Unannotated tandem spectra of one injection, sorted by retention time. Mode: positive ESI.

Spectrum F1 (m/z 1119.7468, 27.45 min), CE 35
1101.347=96  1065.262=100  1047.903=109  957.242=999  955.134=80  939.198=155  870.619=68  800.462=124  796.237=86  795.390=257  794.447=100  777.316=73  497.190=63  426.357=104

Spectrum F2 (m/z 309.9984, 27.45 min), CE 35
282.079=999  267.985=336  247.146=74  246.037=551  245.176=47  244.065=282  225.074=30  209.143=56  208.081=47  204.076=173  202.128=75  180.161=29  177.136=51  175.052=31

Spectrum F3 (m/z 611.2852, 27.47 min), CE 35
593.122=108  579.393=327  450.254=999  449.247=598  448.409=223  438.227=113  399.289=878  398.346=631  397.329=398  367.279=87  339.176=125  273.203=89  195.167=208  177.131=247

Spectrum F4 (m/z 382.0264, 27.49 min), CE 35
313.879=999

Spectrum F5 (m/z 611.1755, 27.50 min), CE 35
579.280=116  578.315=248  450.366=276  449.273=999  448.236=401  437.190=118  436.336=74  399.324=226  398.265=896  397.274=418  369.252=100  366.222=108  196.056=78  195.092=136

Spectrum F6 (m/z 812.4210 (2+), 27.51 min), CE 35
1167.518=132  1166.483=151  1165.434=83  794.638=175  790.019=72  789.256=305  737.956=999  737.086=441  736.457=71  723.972=135  681.408=436  680.521=412  667.368=110  666.493=96

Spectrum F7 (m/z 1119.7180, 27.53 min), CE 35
1101.608=163  1100.931=158  1005.360=120  996.361=184  957.317=466  939.273=234  836.487=215  795.306=107  794.513=329  777.340=999  671.408=128  660.379=122  548.427=317  535.707=128

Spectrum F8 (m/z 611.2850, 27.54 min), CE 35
579.355=393  450.223=999  449.240=613  448.221=213  438.261=132  437.161=93  399.288=855  398.289=591  397.257=320  370.262=103  367.317=122  196.090=116  195.131=194  177.051=139

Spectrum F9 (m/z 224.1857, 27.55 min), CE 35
210.210=56  208.159=886  207.033=999  197.059=36  195.903=24  192.220=39  189.089=23  188.166=61  183.055=418  178.224=128  168.150=37  165.038=52  164.154=22  154.182=62

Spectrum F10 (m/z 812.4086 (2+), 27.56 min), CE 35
1224.583=59  1167.534=95  1166.503=104  1165.478=98  795.035=84  789.484=242  738.544=147  737.717=999  736.787=305  723.708=108  681.462=270  680.560=302  667.285=101  666.524=81

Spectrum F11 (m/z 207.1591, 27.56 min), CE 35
191.082=27  190.221=18  189.240=52  179.220=17  175.177=20  163.022=13  161.059=17  151.080=999  145.043=308  133.047=450  118.966=14  107.070=21  100.986=22

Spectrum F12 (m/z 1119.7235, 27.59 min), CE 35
1087.388=160  1083.048=259  1059.355=413  1019.787=221  998.644=113  990.112=150  957.415=999  953.334=186  913.431=112  889.460=202  861.372=81  795.339=892  756.151=89  740.056=115

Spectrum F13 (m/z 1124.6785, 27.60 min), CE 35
1107.602=11  1106.661=247  1105.931=39  1096.642=44  1067.502=40  1066.612=999  1065.721=177  1062.743=12  1038.583=32  995.621=59  994.932=34  962.367=11  899.534=13  864.456=25

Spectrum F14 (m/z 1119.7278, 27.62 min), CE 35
1101.504=156  1075.300=127  975.685=193  957.337=999  860.260=221  839.181=118  837.378=97  828.287=94  819.211=178  815.112=106  807.006=127  795.278=979  794.062=190  786.461=209

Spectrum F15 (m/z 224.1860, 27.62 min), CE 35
210.052=42  208.172=834  207.137=999  206.155=116  200.900=51  196.961=98  189.142=49  187.888=130  186.995=58  182.943=315  182.224=53  178.116=199  161.018=56  154.126=58

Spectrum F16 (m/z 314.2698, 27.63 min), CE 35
296.249=999  286.179=53  279.321=10  278.247=248  271.916=14  266.234=12  254.236=27  252.268=19  248.166=38  240.300=24  177.096=24  95.060=15

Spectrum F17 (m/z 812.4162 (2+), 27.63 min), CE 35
1167.442=104  1166.546=127  1165.508=64  794.564=88  789.405=228  737.958=999  736.972=484  729.019=66  723.994=121  723.338=68  681.456=407  680.574=305  667.396=73  666.658=140

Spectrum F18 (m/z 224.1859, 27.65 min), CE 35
210.056=24  208.100=675  207.009=999  199.028=32  197.004=87  196.120=69  193.208=58  189.100=100  187.091=29  183.036=427  180.225=30  178.116=179  161.138=33  159.117=51

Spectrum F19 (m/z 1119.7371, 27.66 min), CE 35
1083.327=53  1075.830=49  988.065=52  957.254=739  956.298=62  903.327=141  885.194=87  884.108=99  795.179=999  777.282=200  706.060=88  705.108=46  667.329=56  352.821=85

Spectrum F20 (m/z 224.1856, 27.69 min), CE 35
210.122=99  208.134=692  207.116=999  206.146=65  196.949=167  196.215=58  193.134=99  189.112=58  188.122=34  187.081=64  182.887=208  178.231=191  160.947=52  159.931=50

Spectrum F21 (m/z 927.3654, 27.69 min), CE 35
895.150=999  877.216=163  859.277=14  804.145=104  789.164=26  772.208=80  757.281=206  740.271=15  739.077=67  730.164=16  721.226=72  695.287=32  634.281=23  592.211=15

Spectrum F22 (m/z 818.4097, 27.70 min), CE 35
808.390=48  801.187=186  786.567=999  777.949=545  744.567=102  736.535=716  727.781=55  722.313=62  688.051=105  680.072=548  666.081=155  571.252=48  472.148=90  407.955=50

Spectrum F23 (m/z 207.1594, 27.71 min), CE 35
197.921=25  191.103=35  190.069=26  189.026=50  179.036=20  175.094=12  164.983=15  163.064=17  151.038=999  147.105=11  145.084=359  133.134=559  100.963=19  89.105=249

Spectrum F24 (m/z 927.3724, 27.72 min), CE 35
895.143=999  877.356=178  876.742=12  859.266=22  804.171=89  789.368=30  772.201=86  757.155=194  742.247=13  739.192=66  721.302=75  695.358=29  666.206=16  634.240=21

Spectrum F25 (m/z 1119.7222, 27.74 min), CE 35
1101.826=36  1038.495=29  957.207=999  938.802=41  921.231=158  885.353=47  873.277=41  837.514=36  819.168=29  795.333=693  794.495=44  777.373=101  706.606=34  674.129=27

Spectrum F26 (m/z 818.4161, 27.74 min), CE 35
801.131=151  786.583=999  778.477=127  777.838=465  769.507=62  744.467=190  736.544=691  722.648=108  688.030=112  680.056=662  666.179=204  571.250=54  472.223=100  308.193=58

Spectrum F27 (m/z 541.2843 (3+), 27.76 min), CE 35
737.495=14  736.562=999  680.008=48  626.491=14  582.808=24  525.688=57  509.643=80  497.921=37  491.310=129  482.062=14  456.228=14

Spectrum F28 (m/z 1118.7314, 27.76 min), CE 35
1100.416=103  1074.244=290  1028.385=91  998.131=76  957.545=94  956.339=999  902.559=317  835.753=152  827.685=116  794.232=839  705.677=79  591.226=177  571.571=117  396.267=77

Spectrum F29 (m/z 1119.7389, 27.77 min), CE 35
1101.344=34  1087.372=35  1083.197=131  957.289=999  949.212=38  939.311=55  921.370=72  819.316=142  795.388=847  777.321=69  763.424=45  674.335=30  574.337=30  427.256=32

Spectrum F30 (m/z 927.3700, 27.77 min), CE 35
895.154=999  877.345=153  804.223=109  789.309=30  772.231=97  757.173=181  742.329=19  739.357=96  731.248=15  730.050=16  721.255=86  695.252=45  634.374=21  572.424=13

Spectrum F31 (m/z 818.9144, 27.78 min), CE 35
808.361=131  801.679=314  800.645=213  787.129=999  786.413=911  778.658=478  777.861=488  745.179=130  744.504=200  736.999=372  736.301=748  722.719=208  680.009=841  665.752=191

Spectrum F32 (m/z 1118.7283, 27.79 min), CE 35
1100.679=82  1073.323=50  967.265=46  956.349=999  955.140=98  902.453=75  876.725=50  872.698=61  794.250=409  776.472=66  704.364=69  673.272=89  655.218=83  441.285=94

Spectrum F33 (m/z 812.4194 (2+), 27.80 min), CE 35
1167.590=118  1166.508=98  1165.492=85  794.624=125  789.473=252  738.442=147  737.725=999  736.814=308  724.082=107  722.987=92  681.356=366  680.481=315  667.270=79  666.437=101

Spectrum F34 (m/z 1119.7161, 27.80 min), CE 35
1101.422=46  1083.279=69  977.357=44  957.339=999  939.287=52  921.315=112  885.693=67  819.504=67  796.088=127  795.307=820  784.362=42  718.614=56  656.525=49  346.430=35

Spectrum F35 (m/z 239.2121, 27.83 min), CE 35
222.940=92  221.076=751  215.253=370  211.185=999  195.158=294  193.051=399  182.908=360  175.086=161  171.164=459  161.176=335  153.158=232  151.189=105  109.955=66  89.077=177

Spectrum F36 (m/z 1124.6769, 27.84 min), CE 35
1106.490=339  1096.502=48  1067.686=46  1066.712=999  1066.085=451  1062.727=26  1038.555=57  995.516=81  994.583=17  962.301=15  949.618=19  882.532=13  864.622=24  863.657=18

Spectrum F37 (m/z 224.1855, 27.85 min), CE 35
208.111=950  207.135=999  206.202=249  198.921=35  196.890=55  196.128=44  189.791=59  187.120=59  182.915=299  178.169=197  168.077=48  164.991=34  161.021=100  159.199=86

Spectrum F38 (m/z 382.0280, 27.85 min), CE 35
313.908=999

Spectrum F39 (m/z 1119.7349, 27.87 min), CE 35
1101.002=209  1083.011=194  1059.703=450  1044.110=117  957.342=999  956.560=384  939.048=191  921.490=190  795.351=994  794.677=693  741.668=105  705.464=90  688.455=170  456.326=161

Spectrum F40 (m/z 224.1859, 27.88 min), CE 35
210.156=154  208.191=830  207.206=999  206.160=139  201.085=47  196.913=145  195.993=34  192.020=33  187.922=32  183.097=170  178.184=129  168.069=43  165.193=54  161.060=52

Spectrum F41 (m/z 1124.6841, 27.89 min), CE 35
1106.525=217  1096.718=31  1067.658=29  1066.463=999  1062.695=11  1038.577=37  995.649=69  994.626=11  864.460=25

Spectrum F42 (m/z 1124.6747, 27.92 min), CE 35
1106.594=240  1105.975=29  1096.488=38  1067.587=43  1066.588=999  1065.741=147  1062.664=12  1038.590=40  995.539=65  994.505=11  899.533=19  882.574=11  864.467=21  863.484=15

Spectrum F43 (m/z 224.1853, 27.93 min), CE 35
209.130=49  208.121=999  207.151=656  206.086=131  197.107=66  189.047=112  182.899=195  182.184=40  178.092=192  168.133=45  164.145=64  162.159=45  158.883=37  128.115=38

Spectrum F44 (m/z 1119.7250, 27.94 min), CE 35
1101.790=288  1087.330=88  1078.692=414  1076.142=169  1060.293=94  1006.913=77  957.344=999  853.198=138  795.423=306  733.509=152  661.547=240  632.512=135  550.235=160  534.544=61

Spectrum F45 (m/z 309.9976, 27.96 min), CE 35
282.044=999  267.964=379  247.155=80  245.989=603  244.037=275  224.952=25  211.143=33  209.077=64  208.052=46  204.020=174  202.037=86  177.128=63  175.073=30  114.088=23

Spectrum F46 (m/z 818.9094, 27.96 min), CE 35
809.539=82  801.499=159  800.719=95  787.500=156  786.634=999  778.591=283  777.829=305  744.262=140  737.516=101  736.540=700  680.506=227  679.886=345  666.094=172  472.343=90

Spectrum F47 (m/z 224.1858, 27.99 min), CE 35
209.982=47  208.113=999  207.203=843  206.066=99  200.967=79  197.183=59  189.183=74  188.074=28  186.907=30  183.083=300  178.190=327  164.893=39  161.989=30  159.010=55

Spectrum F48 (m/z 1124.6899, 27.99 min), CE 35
1107.630=10  1106.552=228  1096.592=31  1067.684=32  1066.503=999  1062.618=21  1038.547=35  995.700=50  994.729=12  899.573=11  864.477=15

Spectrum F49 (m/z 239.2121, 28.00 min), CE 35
221.179=999  212.126=121  204.020=235  198.199=214  197.212=416  193.029=373  192.145=128  174.842=89  168.104=241  157.167=92  152.117=97  141.931=112  131.091=93  126.072=116

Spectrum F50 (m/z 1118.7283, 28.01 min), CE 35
1101.553=213  1100.654=999  1082.247=342  1048.240=310  1032.009=841  956.650=749  938.132=179  816.992=734  794.338=227  793.529=373  777.183=239  758.434=205  757.531=350  677.531=298

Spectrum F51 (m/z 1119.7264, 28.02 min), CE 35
1101.633=398  1035.345=138  961.503=129  958.736=214  957.210=999  913.417=270  871.405=137  795.531=491  765.352=209  750.603=120  749.288=142  705.865=172  646.245=118  338.276=134

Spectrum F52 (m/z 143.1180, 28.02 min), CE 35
134.119=89  125.011=999  120.035=35  115.149=55  102.099=181  99.053=18  84.875=12  71.063=14

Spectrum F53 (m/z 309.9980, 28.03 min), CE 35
281.984=999  267.950=359  247.127=76  246.035=573  245.105=39  243.998=255  211.124=28  209.160=51  208.128=55  204.049=193  202.032=105  180.028=27  177.096=47  175.096=29

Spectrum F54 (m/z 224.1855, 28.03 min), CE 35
215.225=47  210.187=34  208.140=999  207.083=802  206.114=211  196.901=60  196.146=33  190.106=39  183.010=227  178.071=211  166.145=30  164.985=36  161.084=52  150.145=43

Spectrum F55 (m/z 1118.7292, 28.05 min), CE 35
1100.087=66  956.318=999  950.451=254  944.658=82  926.108=164  912.401=176  853.325=117  849.388=51  818.400=56  794.569=142  762.664=57  751.474=82  744.197=162  695.073=103

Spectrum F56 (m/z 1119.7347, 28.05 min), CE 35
1101.652=231  1087.262=170  1075.327=356  1039.092=287  957.317=999  939.409=277  913.657=302  893.210=151  842.383=137  795.443=510  777.194=447  750.681=184  720.657=302  619.214=214

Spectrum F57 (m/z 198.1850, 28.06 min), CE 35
181.149=111  180.195=198  163.138=110  156.101=109  142.180=93  135.171=124  123.146=95  121.138=482  100.090=295  97.044=800  95.953=44  95.114=417  85.109=42  83.067=999

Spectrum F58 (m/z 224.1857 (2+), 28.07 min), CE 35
226.015=62  208.101=999  207.053=625  206.095=201  197.001=113  196.269=142  193.281=77  192.162=66  188.067=79  183.150=159  178.077=170  166.044=82  161.093=86  154.096=72

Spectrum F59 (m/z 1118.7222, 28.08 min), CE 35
1074.421=397  1008.903=243  956.442=711  938.300=332  838.321=415  822.381=473  809.616=326  808.434=167  794.207=367  793.331=224  757.506=240  705.215=999  673.704=339  426.174=399

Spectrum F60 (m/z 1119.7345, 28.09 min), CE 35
1075.033=166  1061.434=260  1037.556=221  957.343=689  935.405=205  925.351=125  903.504=103  827.344=158  795.432=999  779.090=227  776.044=161  751.248=615  676.080=131  484.330=176

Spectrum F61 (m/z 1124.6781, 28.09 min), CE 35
1107.699=12  1106.580=259  1096.454=52  1067.734=29  1066.636=999  1065.748=129  1062.780=19  1038.563=24  995.562=57  994.785=22  949.664=13  899.652=16  898.425=13  864.594=20

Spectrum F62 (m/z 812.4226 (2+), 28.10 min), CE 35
1167.496=145  1166.574=133  1165.539=88  1067.526=85  794.517=142  789.949=76  789.290=283  737.932=999  737.043=551  722.985=88  681.425=425  680.520=334  667.182=159  666.210=81

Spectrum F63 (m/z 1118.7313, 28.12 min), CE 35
1102.506=192  1082.552=396  1074.286=166  964.136=594  956.270=999  938.438=220  920.518=341  906.821=269  847.293=229  802.593=209  794.628=240  793.124=211  666.176=364  448.233=232

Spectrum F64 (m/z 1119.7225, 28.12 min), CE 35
1101.737=81  1083.496=100  1073.345=109  957.263=999  913.350=93  795.427=320  789.443=74  777.216=78  775.378=72  763.494=72  733.338=69  683.587=134  587.510=76  546.459=71

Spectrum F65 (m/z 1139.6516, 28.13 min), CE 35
1121.583=399  1111.507=26  1082.448=32  1081.506=999  1053.567=29  1010.498=39  914.503=25

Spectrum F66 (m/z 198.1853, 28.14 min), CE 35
181.148=41  180.048=420  135.100=230  123.146=120  111.147=830  100.139=607  96.070=131  95.130=999  93.040=989  84.105=54  82.098=47  79.044=523  71.078=220  69.099=852

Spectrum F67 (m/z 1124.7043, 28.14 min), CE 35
1107.569=13  1106.606=304  1096.667=46  1067.586=39  1066.626=999  1065.998=199  1062.715=13  1038.597=48  995.707=50  995.047=33  949.394=17  899.405=21  882.454=11  864.500=24

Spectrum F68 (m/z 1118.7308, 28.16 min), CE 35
1100.687=468  1082.127=246  1074.489=85  1037.472=109  989.475=102  967.443=197  956.415=266  954.699=312  794.341=999  776.404=84  742.485=182  709.743=312  593.388=264  486.481=481

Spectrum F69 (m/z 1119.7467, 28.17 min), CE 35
1093.245=34  1083.198=42  1075.403=49  1047.298=32  987.697=36  963.090=43  957.302=999  921.410=87  885.581=36  873.171=36  795.305=445  777.420=64  592.717=35  436.239=39

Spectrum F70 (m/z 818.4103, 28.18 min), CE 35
801.289=193  786.543=999  778.539=146  777.807=442  745.133=54  744.431=127  736.494=608  727.886=50  723.024=71  722.418=98  680.000=476  666.024=160  571.183=49  472.212=66

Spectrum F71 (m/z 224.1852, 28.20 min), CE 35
209.942=147  208.994=48  208.128=999  207.153=896  206.189=164  200.987=38  199.103=41  190.069=43  188.936=62  183.032=294  178.067=122  161.099=185  158.999=72  152.145=41

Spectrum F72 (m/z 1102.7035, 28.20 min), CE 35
1084.630=385  1044.514=234  971.485=120  893.162=68  892.275=171  666.349=999  665.279=600  648.254=225  647.340=232  608.253=58  607.145=61  504.212=61  486.294=224  485.239=137

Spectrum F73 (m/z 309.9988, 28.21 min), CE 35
292.241=48  282.010=999  267.946=474  247.069=110  246.031=538  244.029=299  224.993=29  210.099=31  208.997=50  207.986=55  203.993=171  202.075=64  180.040=31  177.071=69

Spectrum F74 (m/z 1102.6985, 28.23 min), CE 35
1084.479=472  1044.438=154  893.370=67  892.352=182  746.376=88  666.241=999  665.246=662  648.391=334  647.539=188  608.394=116  487.184=67  486.254=140  485.203=144  339.282=77

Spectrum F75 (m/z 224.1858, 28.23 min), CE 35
209.973=115  208.119=999  207.018=465  206.192=236  199.235=37  197.020=171  189.122=106  188.172=49  187.073=37  182.969=439  178.184=379  160.134=60  154.009=76  149.192=51

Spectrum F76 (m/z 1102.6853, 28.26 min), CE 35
1084.508=497  1074.558=82  1044.551=227  1043.897=67  666.345=999  665.231=746  648.326=296  647.515=216  608.403=87  504.308=75  487.287=87  486.323=184  485.285=216  339.120=114

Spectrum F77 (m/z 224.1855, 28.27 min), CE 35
210.221=43  208.125=999  207.094=616  206.089=179  197.048=66  196.190=94  193.187=51  189.058=22  183.076=833  178.113=155  168.007=23  165.102=27  163.933=35  161.039=45

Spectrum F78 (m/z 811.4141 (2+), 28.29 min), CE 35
1222.511=92  1166.553=56  1165.550=129  1164.631=99  1066.465=69  1065.373=42  802.036=62  793.744=102  788.480=209  737.503=225  736.827=999  722.951=178  680.358=530  666.234=112

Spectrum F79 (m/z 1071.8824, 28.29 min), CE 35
1053.181=999  1035.529=206  1029.735=109  1009.488=146  982.319=248  891.559=395  857.396=119  855.317=76  805.152=270  747.478=186  728.143=508  535.245=139  492.510=245  487.242=220

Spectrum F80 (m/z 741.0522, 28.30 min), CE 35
722.354=227  714.758=199  696.229=186  694.685=450  686.596=340  624.520=169  607.308=128  606.467=232  599.484=763  578.342=999  566.410=419  529.390=149  493.397=145  260.137=125

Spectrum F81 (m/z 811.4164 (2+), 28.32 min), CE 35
1222.566=89  1165.505=203  1164.473=87  1066.508=64  1065.464=58  793.700=90  788.520=247  737.577=375  736.781=999  723.464=59  722.799=123  681.049=156  680.244=482  666.201=134

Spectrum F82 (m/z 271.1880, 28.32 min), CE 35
255.077=65  253.170=196  244.266=308  243.028=999  228.024=91  226.902=523  225.761=143  206.072=169  184.973=51  142.135=85

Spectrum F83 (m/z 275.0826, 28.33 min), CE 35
256.969=34  233.188=70  191.113=79  190.141=20  189.151=16  181.118=60  180.223=49  155.092=999  154.060=736  153.001=563  149.095=695  148.081=545  147.061=655  121.109=32

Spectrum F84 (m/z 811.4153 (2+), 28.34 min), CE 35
1222.458=81  1165.519=175  1164.510=81  793.669=102  789.071=74  788.317=150  737.473=324  736.758=999  728.032=83  722.692=86  680.947=171  680.202=485  667.002=60  666.213=126

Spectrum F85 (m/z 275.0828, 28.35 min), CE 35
257.187=31  233.105=44  191.216=49  190.222=27  189.202=35  181.104=63  180.147=26  155.045=999  154.053=562  153.061=443  149.092=534  148.076=417  147.035=489  119.028=32

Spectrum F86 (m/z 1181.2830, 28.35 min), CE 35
1018.079=967  962.026=264  918.349=237  897.015=163  889.656=839  857.607=197  856.466=999  855.534=198  853.642=348  838.434=237  712.147=213  710.361=767  709.227=721  544.140=147

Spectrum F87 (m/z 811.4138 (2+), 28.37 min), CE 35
1222.548=98  1166.528=70  1165.502=178  1164.432=94  1066.462=95  794.006=96  793.246=58  788.526=243  737.461=368  736.764=999  722.911=155  680.865=169  680.173=532  666.220=138

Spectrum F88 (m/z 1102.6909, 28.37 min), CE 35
1084.486=356  1044.497=209  971.213=60  892.467=87  666.330=999  665.231=874  648.241=237  647.243=188  633.415=56  608.394=89  487.231=64  486.183=167  485.269=184  372.301=56

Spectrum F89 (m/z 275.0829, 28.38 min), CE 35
257.095=30  233.221=76  191.166=52  190.205=33  181.052=69  180.169=28  155.036=999  154.070=666  153.043=509  149.092=634  148.106=543  147.086=637  119.045=39  107.022=24

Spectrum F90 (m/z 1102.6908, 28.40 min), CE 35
1084.483=526  1044.392=364  971.398=105  892.185=153  713.141=67  666.359=999  665.280=598  648.160=265  647.179=158  608.296=89  607.252=78  487.237=112  486.323=195  485.237=120

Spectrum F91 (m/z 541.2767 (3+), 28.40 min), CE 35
737.534=27  736.478=999  680.010=41  626.226=22  582.783=26  525.743=67  509.677=84  497.919=35  491.354=125  482.064=21  456.332=14

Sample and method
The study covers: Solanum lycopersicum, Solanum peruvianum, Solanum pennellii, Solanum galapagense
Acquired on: LTQ-FT (Thermo Fisher Scientific)
Run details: organism: Solanum pimpinellifolium; tissue: fruit; cultivar: LA1589
Study: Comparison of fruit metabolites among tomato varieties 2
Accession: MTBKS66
